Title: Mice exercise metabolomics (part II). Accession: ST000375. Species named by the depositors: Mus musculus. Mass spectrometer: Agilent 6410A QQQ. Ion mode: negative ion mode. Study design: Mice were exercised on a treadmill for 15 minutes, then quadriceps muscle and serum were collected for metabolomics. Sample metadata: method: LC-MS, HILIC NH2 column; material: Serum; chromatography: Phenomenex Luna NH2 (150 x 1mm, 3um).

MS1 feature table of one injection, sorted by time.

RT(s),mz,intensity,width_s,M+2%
1915,130.994,1.1e3,16,-
1915,280.990,8.3e2,16,-
1915,271.159,8.0e2,20,-
1916,806.988,7.0e2,12,-
1917,135.974,6.5e2,22,-
1918,176.047,2.1e3,15,-
1918,209.069,9.2e2,19,-
1918,136.894,8.1e2,6,-
1919,250.041,6.7e2,18,-
1920,396.865,7.2e2,13,-
1920,311.911,7.2e2,11,-
1920,289.912,7.0e2,10,-
1920,334.149,6.5e2,28,-
1921,327.022,7.8e2,41,-
1921,806.990,7.5e2,89,-
1921,196.909,6.8e2,12,-
1922,235.184,1.3e3,27,-
1922,180.992,7.2e2,28,-
1922,234.004,6.9e2,16,-
1923,136.940,1.3e3,42,-
1923,356.995,6.7e2,16,-
1924,336.901,2.1e3,48,-
1924,134.898,1.9e3,43,-
1924,177.044,1.1e3,35,-
1924,292.894,1.1e3,43,-
1924,199.808,9.9e2,29,-
1924,332.919,8.9e2,23,-
1925,208.077,1.8e3,9,-
1925,314.909,1.1e3,24,-
1925,352.859,8.2e2,23,-
1925,262.069,7.2e2,28,-
1926,248.046,1.3e3,16,-
1926,435.084,6.9e2,19,-
1927,417.075,1.4e3,97,-
1928,257.927,7.7e2,24,-
1928,388.132,6.8e2,5,-
1929,396.868,7.7e2,24,-
1931,329.094,8.0e2,74,-
1932,330.922,1.8e3,121,45
1932,271.161,1.0e3,38,-
1932,121.034,9.8e2,14,-
1932,274.882,6.6e2,9,-
1933,234.926,1.9e3,140,-
1933,225.083,7.2e2,15,-
1934,263.057,1.2e3,34,-
1934,253.020,6.7e2,11,-
1934,594.965,6.5e2,99,-
1935,195.814,1.8e3,42,-
1935,160.845,9.2e2,36,-
1935,162.842,8.5e2,29,-
1935,195.039,6.8e2,15,-
1936,136.938,1.2e3,15,-
1936,339.033,1.2e3,7,-
1936,195.907,7.0e2,20,-
1937,193.057,2.0e3,52,-
1937,284.273,9.3e2,21,-
1937,330.979,9.0e2,16,-
1937,326.034,7.6e2,22,-
1937,180.995,7.4e2,22,-
1938,233.927,1.9e3,84,-
1938,136.892,8.4e2,14,-
1939,855.979,7.2e2,103,-
1939,116.963,7.1e2,13,-
1940,287.918,1.0e3,10,-
1940,280.987,9.3e2,33,-
1940,329.100,9.1e2,11,-
1942,174.962,6.6e2,15,-
1943,209.940,1.3e3,8,-
1943,331.106,7.0e2,28,-
1943,350.860,7.0e2,7,-
1944,263.058,1.5e3,16,-
1944,199.810,1.1e3,10,-
1944,230.990,1.1e3,19,-
1944,209.073,8.8e2,9,-
1944,329.095,7.5e2,46,-
1945,194.911,2.2e3,20,-
1945,115.079,2.0e3,181,-
1945,272.887,1.3e3,44,-
1945,227.204,1.3e3,44,-
1945,314.913,9.9e2,6,-
1945,644.956,6.9e2,13,-
1946,325.022,1.6e3,55,-
1946,417.075,1.4e3,105,-
1946,286.106,7.3e2,5,-
1947,287.915,1.4e3,71,-
1947,705.994,6.6e2,41,-
1948,274.054,1.1e3,55,-
1948,257.931,7.8e2,17,-
1949,345.093,1.0e3,65,-
1950,330.972,1.0e3,25,-
1951,59.016,1.0e3,58,-
1952,235.186,1.2e3,11,-
1952,141.020,9.0e2,53,-
1952,259.923,8.0e2,16,-
1952,329.923,6.5e2,15,-
1957,234.006,9.4e2,29,-
1957,284.269,6.7e2,15,-
1958,195.036,6.7e2,41,-
1958,211.932,6.6e2,6,-
1959,316.065,6.5e2,16,-
